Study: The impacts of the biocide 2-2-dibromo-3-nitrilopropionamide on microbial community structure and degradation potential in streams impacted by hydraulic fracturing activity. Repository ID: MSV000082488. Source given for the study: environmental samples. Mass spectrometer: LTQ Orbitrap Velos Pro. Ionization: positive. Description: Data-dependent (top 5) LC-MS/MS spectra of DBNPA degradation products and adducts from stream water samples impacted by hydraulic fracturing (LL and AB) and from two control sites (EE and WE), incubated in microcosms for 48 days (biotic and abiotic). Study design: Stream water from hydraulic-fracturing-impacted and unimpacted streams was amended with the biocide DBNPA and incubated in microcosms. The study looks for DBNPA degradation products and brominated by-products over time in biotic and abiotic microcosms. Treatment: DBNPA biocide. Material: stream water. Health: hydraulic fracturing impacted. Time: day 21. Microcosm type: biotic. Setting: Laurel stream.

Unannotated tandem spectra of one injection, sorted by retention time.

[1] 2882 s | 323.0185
    175.0023	2%
    223.0391	1%
    251.0340	11%
    295.0239	15%
    304.0240	100%
    305.0275	14%
    323.0187	36%

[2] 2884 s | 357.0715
    300.2605	23%
    316.8003	18%
    323.0377	26%
    326.0256	16%
    334.8102	17%
    340.0453	87%
    340.0821	16%
    341.0484	100%
    348.2889	79%
    348.7903	27%

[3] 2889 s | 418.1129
    209.1649	19%
    216.1230	6%
    309.2538	11%
    322.0347	42%
    323.0193	12%
    335.2442	41%
    336.2481	6%
    374.0297	100%
    400.0815	31%
    400.7601	8%

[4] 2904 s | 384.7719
    193.1385	6%
    234.1778	31%
    284.1858	5%
    302.1963	5%
    314.7120	10%
    334.7278	100%
    335.2294	28%
    366.0612	8%
    367.0925	8%
    368.0767	17%

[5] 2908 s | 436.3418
    209.1650	23%
    210.1490	15%
    210.1683	7%
    211.1522	6%
    226.1915	52%
    227.1949	14%
    336.2283	100%
    337.2318	56%
    417.3225	29%
    418.3260	27%

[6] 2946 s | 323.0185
    175.0024	1%
    223.0391	1%
    251.0340	10%
    295.0239	13%
    304.0241	100%
    305.0276	20%
    323.0188	20%

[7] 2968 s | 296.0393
    105.0335	10%
    175.0027	100%
    175.0864	3%
    176.0948	5%
    253.0497	10%
    255.0130	3%
    268.0606	4%
    279.0290	73%
    280.0259	2%
    296.0394	36%

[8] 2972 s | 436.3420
    209.1649	26%
    210.1490	18%
    210.1682	7%
    211.1523	7%
    226.1915	50%
    227.1949	20%
    336.2282	100%
    337.2317	61%
    417.3224	31%
    418.3260	26%

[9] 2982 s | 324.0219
    223.0391	7%
    251.0340	69%
    252.0373	5%
    267.0289	2%
    279.0290	3%
    295.0238	86%
    296.0273	6%
    305.0276	100%
    306.0297	11%
    324.0222	65%

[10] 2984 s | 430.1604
    208.9534	3%
    210.9505	1%
    318.9222	8%
    320.9194	15%
    386.0872	100%
    395.0662	3%
    412.0460	2%
    413.0234	1%
    413.0769	79%

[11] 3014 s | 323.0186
    175.0023	2%
    223.0390	1%
    251.0340	14%
    295.0238	18%
    304.0241	100%
    305.0276	21%
    323.0187	24%

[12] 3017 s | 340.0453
    210.1491	5%
    227.1754	4%
    267.7228	3%
    276.7279	20%
    294.0395	4%
    295.0234	3%
    321.0033	5%
    322.0348	100%
    322.0716	5%
    331.2541	33%

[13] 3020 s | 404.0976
    120.0240	5%
    334.0247	13%
    343.8474	6%
    360.0739	6%
    363.9671	15%
    378.0425	6%
    381.9781	13%
    387.0979	100%
    387.1340	25%
    396.3141	7%

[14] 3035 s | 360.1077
    120.0238	9%
    175.0026	13%
    296.2506	8%
    296.7554	6%
    314.8280	5%
    331.9522	7%
    334.0713	6%
    350.7780	100%
    351.2799	44%
    351.7809	9%

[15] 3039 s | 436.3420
    209.1649	23%
    210.1490	20%
    210.1684	9%
    226.1914	45%
    227.1951	18%
    335.7309	6%
    336.2282	100%
    337.2316	64%
    417.3221	26%
    418.3257	28%

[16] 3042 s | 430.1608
    208.9534	3%
    318.9222	7%
    320.9193	12%
    386.0872	100%
    395.0662	3%
    412.0459	1%
    413.0768	49%

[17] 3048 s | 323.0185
    223.0391	3%
    251.0340	37%
    252.0374	4%
    279.0290	4%
    295.0238	50%
    296.0271	6%
    305.0277	30%
    306.0295	5%
    306.0763	2%
    323.0187	100%

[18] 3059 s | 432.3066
    208.9530	3%
    210.9499	3%
    320.9193	12%
    322.9164	11%
    386.0870	11%
    387.0906	85%
    389.0393	3%
    414.0616	100%
    414.1491	3%
    415.0644	17%

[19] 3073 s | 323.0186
    175.0021	1%
    223.0390	3%
    251.0340	29%
    295.0238	37%
    304.0241	100%
    305.0276	20%
    323.0187	47%

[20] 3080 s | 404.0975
    334.0506	5%
    360.0746	6%
    361.0554	6%
    363.9668	13%
    369.0883	4%
    378.0403	8%
    381.9782	15%
    386.9959	4%
    387.0978	100%
    387.1337	38%

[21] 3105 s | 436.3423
    209.1650	22%
    210.1490	15%
    210.1683	8%
    211.1524	6%
    226.1915	47%
    227.1949	16%
    336.2282	100%
    337.2317	52%
    417.3225	32%
    418.3259	23%

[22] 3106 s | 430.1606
    208.9533	2%
    210.9500	1%
    318.9222	5%
    320.9193	11%
    386.0872	100%
    395.0665	3%
    412.0459	1%
    413.0768	65%

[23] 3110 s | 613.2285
    201.1029	7%
    368.2546	7%
    399.2859	8%
    413.0764	7%
    505.1024	21%
    568.1713	100%
    581.3951	9%
    594.4222	35%
    595.1002	14%
    595.4291	10%

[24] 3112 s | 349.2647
    267.8665	3%
    267.9366	5%
    269.9345	5%
    276.7278	13%
    303.0402	26%
    304.0240	5%
    321.0507	91%
    322.0346	23%
    331.0714	19%
    340.2594	100%

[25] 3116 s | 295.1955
    123.1169	16%
    193.1386	98%
    223.0390	35%
    223.8221	100%
    250.1545	98%
    250.8470	60%
    251.1814	17%
    261.8325	61%
    267.0289	18%
    276.1736	44%

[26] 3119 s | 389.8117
    210.1489	3%
    267.7227	3%
    276.7277	2%
    308.2698	2%
    317.2748	4%
    326.2802	11%
    357.2290	3%
    371.2445	11%
    380.8066	100%
    381.3086	19%

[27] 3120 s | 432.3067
    210.9504	3%
    320.9191	10%
    321.9223	4%
    322.9161	10%
    386.0870	13%
    387.0907	100%
    387.1824	3%
    396.0688	2%
    414.0792	70%
    415.0648	10%

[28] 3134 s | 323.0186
    175.0024	1%
    223.0391	4%
    251.0340	35%
    267.0290	1%
    295.0238	46%
    304.0241	100%
    305.0276	20%
    323.0187	65%

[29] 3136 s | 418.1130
    192.1387	10%
    209.1651	58%
    309.2536	20%
    322.0342	21%
    335.2441	100%
    336.2474	16%
    374.0294	43%
    399.3129	11%
    399.9812	25%
    400.0833	36%

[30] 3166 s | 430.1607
    208.9530	2%
    318.9222	7%
    320.9192	13%
    384.0507	2%
    386.0872	100%
    395.0658	3%
    402.0611	6%
    403.0636	2%
    412.0451	5%
    413.0768	91%
